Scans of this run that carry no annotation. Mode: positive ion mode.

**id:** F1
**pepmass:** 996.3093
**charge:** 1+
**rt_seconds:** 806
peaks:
149.045=31.0,
281.051=28.3,
285.010=59.4,
286.010=26.1,
299.063=45.2,
300.064=28.7,
355.070=100.0,
356.070=85.7,
357.068=71.4,
358.068=29.0,
359.028=38.6,
360.029=36.9,
361.026=36.1,
430.091=25.0

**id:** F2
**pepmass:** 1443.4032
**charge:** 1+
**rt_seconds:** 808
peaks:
149.044=25.6,
225.043=15.2,
268.978=19.0,
281.051=24.9,
285.009=47.8,
299.062=44.6,
341.017=21.6,
355.069=100.0,
356.070=33.9,
357.067=22.3,
359.028=55.1,
360.028=17.4,
371.100=20.3,
429.088=30.7

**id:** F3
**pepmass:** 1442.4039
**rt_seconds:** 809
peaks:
149.045=18.0,
221.084=9.2,
223.063=7.0,
225.043=14.3,
268.978=14.6,
281.051=22.8,
285.010=43.6,
299.062=44.9,
341.017=19.1,
355.069=100.0,
359.028=53.8,
371.100=20.5,
429.088=35.3,
445.119=8.8

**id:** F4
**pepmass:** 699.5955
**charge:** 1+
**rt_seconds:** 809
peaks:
83.086=6.8,
85.102=9.8,
89.007=6.2,
97.102=10.9,
105.002=100.0,
111.118=5.2,
429.311=16.2,
699.597=5.8

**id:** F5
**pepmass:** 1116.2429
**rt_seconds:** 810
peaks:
149.045=100.0,
221.085=75.5,
225.043=34.5,
239.095=62.2,
299.062=36.2,
418.996=31.7,
460.953=38.5,
534.971=49.8,
594.940=48.1,
608.990=36.6,
654.906=43.2,
728.923=66.1,
742.977=49.0,
816.994=55.2

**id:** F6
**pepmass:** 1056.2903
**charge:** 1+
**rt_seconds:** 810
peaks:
149.045=72.5,
167.055=26.1,
221.085=69.0,
225.043=44.1,
239.095=47.2,
281.052=36.4,
285.010=36.6,
299.062=74.5,
300.063=34.1,
355.071=100.0,
356.071=58.8,
357.070=23.5,
359.029=43.6,
360.029=24.5

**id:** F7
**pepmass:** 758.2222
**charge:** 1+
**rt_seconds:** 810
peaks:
149.044=42.2,
167.055=13.3,
221.084=30.6,
225.043=23.3,
239.095=21.5,
281.050=57.9,
299.061=100.0,
341.017=23.7,
344.975=21.5,
355.069=40.4,
359.027=55.3,
415.035=30.4,
429.087=30.9,
503.106=26.2

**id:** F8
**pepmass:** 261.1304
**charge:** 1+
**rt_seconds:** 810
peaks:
68.050=5.5,
70.065=8.5,
90.952=5.6,
120.080=12.8,
136.075=6.5,
153.022=6.4,
243.998=6.1,
247.990=6.2,
261.131=100.0

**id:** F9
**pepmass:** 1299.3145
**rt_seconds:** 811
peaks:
149.044=6.8,
285.010=6.3,
287.009=3.9,
299.062=7.2,
301.060=4.2,
355.069=13.6,
356.070=10.0,
357.068=11.7,
358.067=4.4,
359.029=6.6,
360.029=4.8,
361.028=6.0,
431.088=4.9,
1299.319=100.0

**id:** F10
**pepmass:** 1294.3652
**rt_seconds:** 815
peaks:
149.044=20.8,
167.055=7.6,
225.043=15.0,
268.978=15.5,
281.051=23.0,
285.010=50.5,
299.062=45.8,
341.017=25.3,
355.069=100.0,
359.028=61.5,
371.101=20.1,
415.036=8.1,
429.088=35.9,
445.119=8.3

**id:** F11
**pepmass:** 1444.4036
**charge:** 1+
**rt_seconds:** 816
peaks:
149.044=34.3,
225.042=21.1,
281.051=27.3,
285.010=57.7,
287.007=20.6,
299.062=53.5,
300.062=23.1,
355.069=100.0,
356.070=52.6,
357.067=50.1,
359.028=62.5,
360.028=34.1,
361.026=31.0,
429.088=22.2

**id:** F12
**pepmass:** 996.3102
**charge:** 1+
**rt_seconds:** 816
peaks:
149.045=14.4,
167.056=4.4,
223.064=9.5,
225.043=10.0,
268.979=13.3,
281.051=16.8,
285.010=40.4,
299.062=36.6,
341.018=16.9,
355.070=100.0,
359.028=49.0,
371.101=28.4,
429.089=26.9,
445.120=9.4

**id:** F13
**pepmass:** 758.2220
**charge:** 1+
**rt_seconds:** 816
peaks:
149.045=38.8,
167.055=14.9,
221.084=29.8,
225.043=16.9,
239.095=22.5,
281.051=53.3,
299.062=100.0,
341.017=21.7,
344.976=20.9,
355.069=30.5,
359.028=49.8,
415.036=29.4,
429.088=30.7,
503.106=20.8

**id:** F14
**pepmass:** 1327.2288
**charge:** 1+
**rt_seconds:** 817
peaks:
149.045=100.0,
167.055=38.5,
221.085=51.6,
239.096=44.9,
460.953=55.3,
534.974=49.5,
668.958=31.1,
848.856=32.6,
849.859=49.3,
922.877=38.0,
923.876=62.8,
937.924=31.4,
1011.945=32.1,
1025.997=35.2

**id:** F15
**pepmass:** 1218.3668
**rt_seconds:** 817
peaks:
149.044=15.5,
223.064=7.3,
225.043=10.1,
268.978=16.8,
281.051=19.6,
285.010=41.3,
299.062=45.0,
324.985=6.1,
341.017=19.1,
355.069=100.0,
359.028=52.6,
371.100=26.6,
429.088=28.5,
445.120=11.1

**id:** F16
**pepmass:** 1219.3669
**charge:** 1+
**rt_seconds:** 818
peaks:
149.044=19.9,
225.042=13.1,
268.978=13.4,
281.051=19.7,
285.010=42.9,
299.062=43.1,
341.018=18.8,
355.069=100.0,
356.070=31.6,
357.066=22.9,
359.028=51.2,
360.028=14.3,
371.101=21.9,
429.088=27.1

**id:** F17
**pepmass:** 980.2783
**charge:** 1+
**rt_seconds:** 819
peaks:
149.045=59.9,
221.084=59.0,
225.043=41.4,
239.095=44.7,
281.051=52.5,
299.062=100.0,
300.062=39.8,
341.017=23.7,
355.069=64.7,
356.070=38.6,
359.028=70.4,
360.028=33.5,
429.088=44.2,
430.089=35.7

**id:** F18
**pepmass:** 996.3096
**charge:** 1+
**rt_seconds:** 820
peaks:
149.045=17.9,
281.051=19.5,
285.010=45.4,
286.011=15.3,
299.062=39.0,
341.018=16.4,
355.070=100.0,
356.070=55.7,
359.028=49.3,
360.028=25.1,
371.101=25.4,
372.101=16.7,
429.088=27.8,
430.090=17.8

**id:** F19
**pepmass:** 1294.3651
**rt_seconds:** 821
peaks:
149.045=16.7,
221.084=9.8,
223.063=9.7,
225.043=12.9,
268.978=15.2,
281.052=21.1,
285.010=42.9,
299.062=40.9,
341.018=21.5,
355.070=100.0,
359.028=59.9,
371.101=21.5,
429.089=30.6,
445.120=8.9

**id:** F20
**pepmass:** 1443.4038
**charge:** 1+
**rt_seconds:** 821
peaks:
149.044=35.4,
281.051=29.2,
285.010=62.8,
286.009=27.4,
299.062=63.2,
300.062=27.1,
341.017=22.3,
355.069=100.0,
356.070=54.5,
357.068=51.0,
359.028=61.6,
360.028=34.8,
361.026=34.7,
429.088=27.6

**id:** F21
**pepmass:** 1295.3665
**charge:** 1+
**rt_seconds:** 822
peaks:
149.044=26.7,
225.043=16.1,
268.977=15.5,
281.051=23.8,
285.010=46.8,
299.061=46.5,
341.017=19.0,
355.069=100.0,
356.070=34.2,
357.067=26.8,
359.028=57.9,
360.028=18.4,
371.100=19.2,
429.088=26.7

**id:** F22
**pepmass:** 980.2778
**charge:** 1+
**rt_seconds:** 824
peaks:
149.045=46.2,
221.084=53.2,
225.043=34.6,
239.095=40.6,
281.051=49.4,
285.010=24.8,
299.062=100.0,
341.018=24.5,
344.976=18.6,
355.069=71.9,
359.028=68.8,
415.036=27.1,
429.088=52.0,
503.107=22.6

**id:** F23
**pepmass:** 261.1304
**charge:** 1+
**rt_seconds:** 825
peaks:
70.065=6.2,
86.060=6.3,
100.041=5.2,
100.103=6.2,
120.080=14.3,
164.056=5.6,
261.131=100.0

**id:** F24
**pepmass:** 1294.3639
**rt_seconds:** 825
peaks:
149.045=17.6,
221.085=9.8,
225.043=14.4,
268.978=14.3,
281.051=22.2,
285.010=43.3,
299.062=47.1,
341.018=20.3,
355.069=100.0,
359.028=56.4,
371.100=23.0,
415.035=7.6,
429.087=34.3,
445.120=8.0

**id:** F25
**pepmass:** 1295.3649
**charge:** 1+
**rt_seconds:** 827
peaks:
149.044=29.4,
281.051=25.2,
285.010=55.8,
286.010=21.3,
299.061=53.6,
300.062=22.7,
355.069=100.0,
356.070=57.5,
357.068=43.5,
359.028=60.7,
360.027=28.5,
361.025=26.7,
371.101=21.9,
429.088=27.8

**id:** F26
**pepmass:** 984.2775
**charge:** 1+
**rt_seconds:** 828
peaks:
149.045=77.0,
221.085=63.5,
225.043=45.5,
239.095=57.3,
281.052=49.1,
299.062=100.0,
300.063=59.9,
301.061=73.3,
355.070=54.3,
357.068=58.4,
359.028=49.1,
360.029=39.4,
361.027=55.4,
431.088=48.8

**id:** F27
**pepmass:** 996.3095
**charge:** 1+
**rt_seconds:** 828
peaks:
149.045=12.5,
167.055=4.3,
223.064=9.7,
225.043=9.5,
268.978=10.7,
281.051=16.9,
285.010=37.8,
299.062=36.1,
341.018=18.3,
355.069=100.0,
359.028=45.8,
371.101=27.0,
429.088=28.9,
445.120=8.2

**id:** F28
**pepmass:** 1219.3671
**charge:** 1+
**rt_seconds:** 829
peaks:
149.044=19.3,
225.043=12.3,
268.978=15.6,
281.051=24.2,
285.010=47.0,
299.062=38.5,
341.017=21.0,
355.069=100.0,
356.070=42.5,
359.028=56.1,
360.028=23.3,
371.100=21.3,
429.088=25.1,
430.089=16.2

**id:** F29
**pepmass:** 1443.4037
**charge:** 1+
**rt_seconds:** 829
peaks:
149.045=29.7,
225.043=24.1,
281.052=26.2,
285.011=63.1,
286.011=22.5,
299.063=53.6,
341.018=24.3,
355.070=100.0,
356.071=50.7,
357.068=34.7,
359.029=62.2,
360.030=32.1,
371.101=21.1,
429.090=28.8

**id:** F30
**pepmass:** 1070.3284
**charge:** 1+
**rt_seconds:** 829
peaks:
149.044=16.5,
223.063=10.2,
225.043=10.1,
268.978=12.8,
281.051=18.4,
285.010=42.9,
299.062=37.5,
341.018=17.9,
355.069=100.0,
359.028=50.8,
371.101=28.3,
373.080=5.5,
429.088=29.0,
445.120=8.1

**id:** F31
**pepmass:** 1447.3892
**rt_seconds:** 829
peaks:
149.044=40.2,
285.010=53.5,
286.011=33.9,
299.062=66.8,
300.062=36.6,
355.070=100.0,
356.070=76.8,
357.068=81.5,
358.068=28.7,
359.028=55.4,
360.029=36.5,
361.027=43.2,
429.089=32.3,
431.088=30.0

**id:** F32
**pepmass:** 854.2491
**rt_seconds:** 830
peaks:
149.045=20.9,
285.011=25.4,
286.011=25.9,
287.008=43.1,
299.063=27.5,
301.060=28.9,
355.070=65.3,
356.071=52.3,
357.068=100.0,
358.069=45.0,
359.068=21.6,
361.026=44.3,
373.100=21.5,
431.088=27.3

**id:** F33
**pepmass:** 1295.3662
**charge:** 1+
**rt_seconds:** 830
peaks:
149.044=26.0,
225.043=15.9,
268.978=15.5,
281.051=21.8,
285.010=45.5,
299.062=49.8,
341.018=21.0,
355.069=100.0,
356.070=36.1,
357.067=25.6,
359.028=55.0,
360.028=20.5,
371.101=20.1,
429.088=25.9

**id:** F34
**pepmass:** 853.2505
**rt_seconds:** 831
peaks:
223.063=25.5,
285.010=44.5,
286.010=34.6,
287.008=25.7,
299.062=39.3,
300.063=31.1,
301.060=25.7,
355.070=100.0,
356.070=91.0,
357.068=79.3,
358.068=48.3,
359.029=25.8,
360.029=32.2,
361.026=37.7

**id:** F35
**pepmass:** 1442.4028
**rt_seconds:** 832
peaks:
149.045=18.6,
221.084=9.7,
223.064=7.1,
225.043=15.6,
239.095=9.3,
268.978=16.0,
281.051=22.1,
285.010=42.4,
299.062=42.9,
341.018=21.6,
355.070=100.0,
359.028=55.9,
371.101=23.5,
429.089=35.8

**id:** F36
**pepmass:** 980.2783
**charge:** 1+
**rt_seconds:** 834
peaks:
149.045=44.0,
221.084=53.1,
225.043=34.5,
239.095=36.5,
281.051=48.5,
285.010=23.7,
299.062=100.0,
341.018=26.6,
344.976=17.8,
355.069=76.3,
359.028=68.1,
415.036=25.2,
429.088=53.0,
503.107=22.9

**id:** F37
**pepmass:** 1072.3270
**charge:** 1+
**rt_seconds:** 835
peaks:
149.044=21.6,
268.977=14.8,
281.051=20.9,
285.010=44.6,
299.062=41.3,
341.018=18.0,
355.070=100.0,
356.070=36.6,
357.068=35.7,
359.028=42.4,
360.029=24.2,
361.026=15.3,
371.101=25.6,
429.089=26.8

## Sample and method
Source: Amycolatopsis japonicum
Mass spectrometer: Orbitrap ID-X
Preparation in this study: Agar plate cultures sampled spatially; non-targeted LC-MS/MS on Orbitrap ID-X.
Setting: agar plate
Title: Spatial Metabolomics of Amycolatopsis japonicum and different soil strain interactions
